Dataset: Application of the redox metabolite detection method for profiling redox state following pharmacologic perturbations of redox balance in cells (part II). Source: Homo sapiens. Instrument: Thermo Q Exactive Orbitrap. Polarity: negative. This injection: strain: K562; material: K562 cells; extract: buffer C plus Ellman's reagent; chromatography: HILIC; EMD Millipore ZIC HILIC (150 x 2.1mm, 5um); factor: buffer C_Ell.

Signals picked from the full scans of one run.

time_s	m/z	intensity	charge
11	135.945	5.6e5	-
12	91.022	8.2e5	-
17	115.076	3.5e5	-
21	91.022	8.3e5	-
27	135.945	6.0e5	-
30	143.108	6.6e5	-
32	115.076	3.5e5	-
36	91.022	8.7e5	-
36	143.108	6.6e5	-
41	138.911	3.3e5	-
41	146.966	2.9e5	-
42	115.076	3.8e5	-
42	178.903	2.8e5	-
42	272.883	8.0e4	-
44	133.945	1.1e6	1
44	117.929	1.1e6	1
44	134.895	8.1e5	-
44	216.854	8.0e5	-
44	194.906	8.0e5	-
44	137.940	5.8e5	-
44	165.935	5.6e5	-
44	114.934	4.7e5	-
44	121.029	3.4e5	-
44	107.942	3.3e5	-
44	161.914	2.9e5	-
44	256.846	2.4e5	-
44	136.892	2.4e5	-
44	86.000	2.2e5	-
44	201.906	1.7e5	-
44	217.854	1.7e5	-
44	294.831	1.6e5	1
44	156.921	1.5e5	-
44	195.906	1.3e5	-
44	125.929	1.3e5	-
44	99.926	1.2e5	-
44	135.895	1.0e5	-
44	159.948	1.0e5	-
44	131.949	8.4e4	-
44	278.828	8.1e4	1
44	214.859	8.1e4	-
44	94.005	7.8e4	-
44	257.846	6.3e4	-
44	300.811	6.0e4	1
44	122.036	6.0e4	-
45	244.875	1.8e5	-
47	316.890	9.4e4	-
50	284.868	8.4e4	-
50	260.849	7.7e4	-
51	290.945	7.7e4	-
61	91.022	8.8e5	-
61	133.945	4.7e5	-
61	135.945	4.1e5	-
61	138.911	3.1e5	-
65	143.108	6.4e5	-
72	101.061	2.0e5	-
83	143.108	6.3e5	-
83	122.968	3.2e5	-
83	87.045	2.1e5	-
83	244.906	1.5e5	-
83	294.904	1.2e5	-
83	312.011	7.6e4	-
86	310.878	9.3e4	-
87	133.945	2.8e5	-
89	91.022	8.8e5	-
89	206.950	1.1e5	-
89	334.896	9.3e4	-
92	121.030	3.4e5	-
92	377.983	6.1e4	-
96	885.555	1.0e6	-
96	91.022	9.9e5	-
96	835.535	6.5e5	-
96	87.724	3.9e5	-
96	887.568	3.7e5	-
96	863.570	3.0e5	-
96	786.534	2.7e5	-
96	745.502	2.6e5	-
96	465.305	2.5e5	1
96	765.531	2.4e5	-
98	852.517	8.5e5	1
98	742.542	7.0e5	1
98	760.516	6.2e5	-
98	536.505	6.2e5	1
98	746.516	5.8e5	-
98	722.518	5.4e5	1
98	788.550	4.5e5	-
98	825.497	4.2e5	-
98	787.538	4.0e5	-
98	714.511	3.8e5	-
98	866.496	3.6e5	-
98	337.206	3.5e5	-
98	133.945	3.1e5	-
98	272.119	2.1e5	-
98	280.135	2.1e5	-
98	720.501	2.0e5	-
98	763.514	1.9e5	-
98	645.453	1.9e5	-
98	709.433	1.8e5	-
98	601.376	1.6e5	-
98	685.436	1.6e5	-
98	367.359	1.5e5	-
98	112.986	1.5e5	-
98	698.517	1.2e5	-
98	416.761	1.1e5	2
98	425.258	9.8e4	-
98	535.493	9.4e4	-
98	379.753	9.3e4	-
98	429.374	7.4e4	-
99	365.343	2.0e5	-
99	393.769	1.1e5	-
99	339.327	1.0e5	-
100	129.056	1.0e6	-
100	641.445	9.8e5	1
100	87.839	9.2e5	-
100	325.166	9.2e5	1
100	89.280	8.1e5	-
100	87.837	7.5e5	-
100	655.424	7.2e5	1
100	89.279	6.9e5	-
100	179.108	6.2e5	-
100	759.510	6.2e5	-
100	817.478	5.7e5	-
100	167.071	5.7e5	-
100	775.469	5.6e5	-
100	673.436	5.5e5	1
100	717.425	5.4e5	-
100	868.576	5.3e5	1
100	817.515	4.7e5	-
100	195.103	4.7e5	-
100	716.527	4.6e5	-
100	407.365	4.0e5	1
100	675.452	3.9e5	1
100	633.368	3.9e5	-
100	866.561	3.8e5	1
100	659.454	3.8e5	1
100	239.060	3.7e5	-
100	89.392	3.5e5	-
100	287.143	3.4e5	2
100	185.082	3.3e5	-
100	89.390	3.1e5	-
100	689.430	3.1e5	-
100	151.113	2.9e5	-
100	874.623	2.9e5	-
100	141.056	2.7e5	-
100	508.473	2.4e5	-
100	393.349	2.1e5	-
100	828.581	2.1e5	-
100	307.155	1.8e5	-
100	327.233	1.7e5	-
100	441.253	1.5e5	-
100	641.408	1.5e5	-
100	485.279	1.5e5	-
100	235.134	1.3e5	-
100	609.343	1.2e5	-
100	242.221	1.2e5	-
100	229.108	1.1e5	-
100	409.237	1.1e5	-
100	649.433	1.1e5	-
100	426.968	1.0e5	-
100	533.348	9.3e4	-
101	353.201	6.4e5	1
101	673.485	3.5e5	-
101	463.343	2.6e5	-
102	282.252	5.6e5	-
102	844.576	5.4e5	-
102	842.562	5.3e5	-
102	806.559	5.2e5	-
102	297.153	5.0e5	-
102	534.489	4.2e5	-
102	269.249	4.1e5	-
102	603.354	3.9e5	1
102	279.233	3.9e5	-
102	804.580	3.7e5	-
102	313.079	3.6e5	-
102	397.227	3.5e5	-
102	91.178	2.9e5	-
102	671.468	2.9e5	1
102	721.496	2.8e5	-
102	785.489	2.7e5	-
102	779.569	2.5e5	-
102	595.363	2.4e5	-
102	274.125	2.3e5	-
102	690.434	2.2e5	-
102	505.353	2.1e5	-
102	559.329	2.0e5	-
102	381.232	1.9e5	-
102	91.289	1.9e5	-
102	87.949	1.9e5	-
102	313.165	1.8e5	-
102	91.288	1.6e5	-
102	545.348	1.4e5	-
102	591.392	1.4e5	-
102	88.062	1.4e5	-
102	619.388	1.3e5	-
102	327.181	1.2e5	-
102	672.499	1.2e5	-
102	698.561	1.1e5	-
102	663.487	1.0e5	-
103	299.259	2.0e5	-
103	509.289	1.9e5	-
103	688.496	1.4e5	-
104	422.967	8.1e5	-
104	253.217	7.0e5	-
104	276.987	5.9e5	-
104	455.971	5.6e5	-
104	764.514	4.8e5	-
104	259.111	4.0e5	-
104	699.500	3.7e5	-
104	271.228	3.6e5	-
104	138.020	3.5e5	-
104	128.035	3.1e5	-
104	297.244	2.7e5	-
104	223.028	2.4e5	-
104	293.143	1.9e5	-
104	88.063	1.6e5	-
104	674.488	1.6e5	-
104	257.990	1.5e5	-
104	349.030	1.3e5	-
104	221.155	1.3e5	-
107	391.025	8.9e5	-
107	241.217	8.4e5	-
107	180.013	8.1e5	-
107	205.160	7.9e5	-
107	426.988	4.7e5	-
107	409.009	4.4e5	-
107	369.981	3.5e5	-
107	91.176	2.6e5	-
107	289.024	2.2e5	-
107	267.233	2.2e5	-
107	277.144	2.0e5	-
107	506.979	2.0e5	-
107	105.751	1.8e5	-
107	269.212	1.8e5	-
107	407.166	1.8e5	-
107	337.013	1.6e5	-
108	349.009	9.4e5	1
108	265.029	3.1e5	-
108	305.019	3.1e5	-
109	440.953	9.3e5	1
109	260.992	8.6e5	-
109	274.000	7.2e5	-
109	393.023	6.7e5	1
109	806.596	6.4e5	-
109	224.002	5.0e5	-
109	168.966	4.7e5	-
109	778.565	3.2e5	-
109	258.005	3.2e5	-
109	436.283	3.0e5	-
109	167.005	2.9e5	-
109	242.006	2.7e5	-
109	233.155	2.5e5	-
109	293.645	2.4e5	-
109	254.221	2.3e5	-
109	244.997	2.2e5	-
109	334.982	2.2e5	-
109	94.753	2.2e5	-
109	485.993	2.1e5	-
109	481.038	2.0e5	-
110	275.979	7.7e5	-
110	290.991	5.6e5	-
110	426.999	3.0e5	-
110	322.998	2.4e5	-
110	377.009	2.0e5	-
110	250.145	1.6e5	-
111	818.973	9.7e5	-
111	795.564	4.7e5	-
111	761.550	4.0e5	-
111	522.921	3.7e5	1
111	508.906	3.4e5	-
111	804.581	2.8e5	-
111	185.969	2.8e5	-
111	823.584	2.3e5	-
111	478.294	2.2e5	-
111	522.284	2.1e5	-
111	123.999	2.1e5	-
111	257.982	1.9e5	-
111	597.305	1.9e5	-
111	452.279	1.8e5	-
111	227.016	1.7e5	-
111	235.170	1.6e5	-
111	242.221	1.4e5	-
111	311.223	1.1e5	-
112	416.948	9.6e4	-
113	584.358	7.5e5	1
113	349.977	7.4e5	-
113	582.343	6.6e5	1
113	332.975	3.5e5	-
113	165.019	3.2e5	-
113	352.981	3.2e5	-
113	409.237	3.2e5	-
113	251.483	2.9e5	-
113	87.045	2.5e5	-
113	343.261	2.4e5	-
113	616.474	2.4e5	-
113	354.102	2.4e5	-
113	272.124	2.1e5	-
113	407.221	1.5e5	-
113	604.327	1.5e5	-
113	279.629	1.0e5	-
113	262.988	7.9e4	-
113	365.197	7.6e4	-
114	456.973	1.1e6	1
114	639.902	3.3e5	-
114	435.252	2.6e5	-
114	551.956	2.0e5	-
115	367.065	3.7e5	-
115	281.059	3.0e5	-
115	365.118	2.1e5	-
115	503.974	1.8e5	-
115	236.484	1.8e5	-
115	273.133	1.7e5	-
115	336.327	1.4e5	-
115	332.985	1.4e5	-
115	273.478	1.2e5	-
115	554.312	1.1e5	-
115	335.223	1.1e5	-
115	462.299	1.1e5	-
115	474.134	1.1e5	-
115	437.268	9.9e4	-
115	413.201	9.7e4	-
115	459.327	9.5e4	-
115	377.235	8.3e4	-
115	437.287	8.2e4	-
115	672.474	7.4e4	-
116	498.290	9.0e5	1
116	483.170	1.8e5	-
117	354.962	6.6e5	-
117	320.102	4.6e5	2
117	117.929	2.9e5	-
117	376.973	2.2e5	-
117	515.991	2.0e5	-
117	294.179	1.9e5	-
117	264.161	1.8e5	-
117	249.032	1.7e5	-
117	351.218	1.4e5	-
117	401.266	1.2e5	-
119	74.005	7.5e5	-
119	329.234	6.2e5	-
119	83.274	5.9e5	-
119	256.117	4.4e5	-
119	396.088	3.6e5	-
119	220.179	2.8e5	-
119	76.003	2.3e5	-
119	433.048	2.0e5	-
119	356.959	1.8e5	-
120	389.028	3.7e5	-
120	431.068	2.2e5	-
121	333.593	8.5e5	-
121	230.997	7.8e5	-
121	191.979	3.7e5	-
121	114.038	3.4e5	-
121	289.115	2.9e5	-
121	243.992	2.8e5	-
121	544.179	2.4e5	-
123	530.070	9.4e4	-
124	641.214	8.9e5	1
124	742.543	3.6e5	-
124	344.027	2.3e5	-
124	356.077	1.6e5	-
124	431.023	1.6e5	-
124	347.035	8.5e4	-
124	256.086	8.2e4	-
125	448.307	1.1e6	1
125	229.135	3.7e5	-
125	315.081	1.6e5	-
125	259.145	1.5e5	-
126	214.018	9.1e5	-
126	242.176	6.0e5	1
126	803.501	4.9e5	-
126	258.008	3.9e5	-
126	341.281	3.4e5	-
126	351.034	3.3e5	1
126	347.244	2.8e5	-
126	430.145	2.8e5	1
126	205.160	1.8e5	-
126	105.046	1.7e5	-
126	791.527	1.6e5	-
126	141.092	1.3e5	-
126	277.018	1.3e5	-
126	259.948	1.2e5	-
126	233.093	1.2e5	-
126	744.557	1.2e5	-
126	305.097	1.1e5	-
126	717.530	1.0e5	-
126	226.181	8.8e4	-
126	221.155	8.8e4	-
126	395.066	8.8e4	-
126	386.155	8.4e4	-
126	297.244	8.3e4	-
126	298.156	7.1e4	-
126	329.649	6.9e4	-
126	228.014	6.4e4	-
126	449.327	6.4e4	-
127	517.989	1.1e5	-
127	289.932	8.2e4	-
127	261.946	7.9e4	-
127	370.109	6.6e4	-
128	181.087	9.6e5	-
128	848.606	5.2e5	-
128	209.130	4.7e5	-
128	255.984	4.0e5	1
